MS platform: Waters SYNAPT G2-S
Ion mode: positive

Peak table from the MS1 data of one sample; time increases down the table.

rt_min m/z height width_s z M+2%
14.39 279.094 2.2e2 2 - -
14.39 229.048 1.5e2 2 - -
14.40 147.003 1.6e2 1 - -
14.41 194.119 1.4e2 1 - -
14.43 155.974 2.7e2 2 - -
14.43 256.965 2.1e2 2 - -
14.43 147.011 1.6e2 5 - -
14.43 229.050 1.3e2 3 - -
14.45 325.211 1.8e2 3 - -
14.45 240.232 2.4e2 1 - -
14.45 153.139 1.8e2 3 - -
14.46 124.025 1.4e2 5 - -
14.47 448.254 1.9e2 5 - -
14.47 331.213 2.1e2 3 - -
14.48 175.625 1.7e2 3 - -
14.48 205.162 1.3e2 2 - -
14.48 129.102 2.0e2 2 - -
14.48 194.118 1.5e2 3 - -
14.48 513.311 1.5e2 3 - -
14.49 192.159 1.7e2 1 - -
14.49 199.180 1.4e2 1 - -
14.49 198.159 1.4e2 2 - -
14.50 187.125 1.7e2 3 - -
14.53 171.113 1.3e2 5 - -
14.54 447.267 2.0e2 2 - -
14.54 359.163 1.3e2 3 - -
14.54 291.138 2.6e2 5 - -
14.55 139.124 1.9e2 1 - -
14.55 187.127 1.4e2 1 - -
14.55 301.284 2.4e2 1 - -
14.56 491.284 2.4e2 2 - -
14.56 153.139 1.3e2 6 - -
14.56 194.118 1.7e2 2 - -
14.56 171.113 2.1e2 2 - -
14.56 492.280 1.5e2 2 - -
14.57 256.966 1.8e2 2 - -
14.57 59.061 1.5e2 3 - -
14.58 513.308 2.0e2 1 - -
14.58 448.258 1.8e2 2 - -
14.58 331.212 2.6e2 3 - -
14.58 325.211 2.5e2 1 - -
14.59 98.962 1.5e2 1 - -
14.59 124.024 1.4e2 3 - -
14.60 301.288 1.6e2 1 - -
14.60 199.181 1.5e2 4 - -
14.60 125.107 1.4e2 3 - -
14.61 157.972 1.7e2 2 - -
14.61 301.284 1.5e2 3 - -
14.63 240.229 1.4e2 2 - -
14.63 492.281 2.1e2 4 - -
14.63 514.298 1.8e2 1 - -
14.63 147.012 1.7e2 3 - -
14.64 463.244 1.7e2 2 - -
14.64 155.974 1.9e2 3 - -
14.64 492.276 1.5e2 2 - -
14.65 274.180 2.0e2 1 - -
14.66 139.123 2.8e2 3 - -
14.66 124.025 1.8e2 1 - -
14.68 477.261 1.5e2 2 - -
14.68 205.163 2.2e2 2 - -
14.68 279.091 2.1e2 2 - -
14.68 240.231 1.9e2 2 - -
14.69 129.102 2.1e2 2 - -
14.69 448.251 2.0e2 1 - -
14.70 171.112 2.2e2 4 - -
14.70 492.280 1.4e2 2 - -
14.70 194.117 2.2e2 2 - -
14.70 325.210 1.8e2 3 - -
14.72 150.113 2.3e2 2 - -
14.72 125.107 1.4e2 3 - -
14.75 171.149 2.3e2 4 - -
14.76 492.277 2.2e2 2 - -
14.76 59.061 1.6e2 2 - -
14.76 447.265 1.3e2 1 - -
14.77 124.024 1.3e2 2 - -
14.77 98.961 1.4e2 2 - -
14.77 279.092 2.2e2 2 - -
14.77 155.974 1.8e2 3 - -
14.77 129.103 1.7e2 3 - -
14.78 256.963 2.1e2 4 - -
14.78 447.274 1.7e2 5 - -
14.79 175.626 1.8e2 2 - -
14.79 205.162 2.5e2 1 - -
14.80 153.138 1.4e2 3 - -
14.80 291.137 2.7e2 2 - -
14.81 139.123 3.0e2 8 - -
14.81 194.117 2.2e2 2 - -
14.81 125.107 1.9e2 2 - -
14.82 199.181 1.3e2 2 - -
14.83 503.282 1.8e2 1 - -
14.83 492.281 1.5e2 4 - -
14.83 147.009 1.3e2 2 - -
14.83 342.723 1.7e2 3 - -
14.84 150.112 2.2e2 2 - -
14.84 155.975 2.5e2 1 - -
14.86 448.252 2.1e2 2 - -
14.87 240.232 2.5e2 1 - -
14.87 301.283 1.9e2 2 - -
14.87 98.961 1.4e2 1 - -
14.88 139.123 2.8e2 2 - -
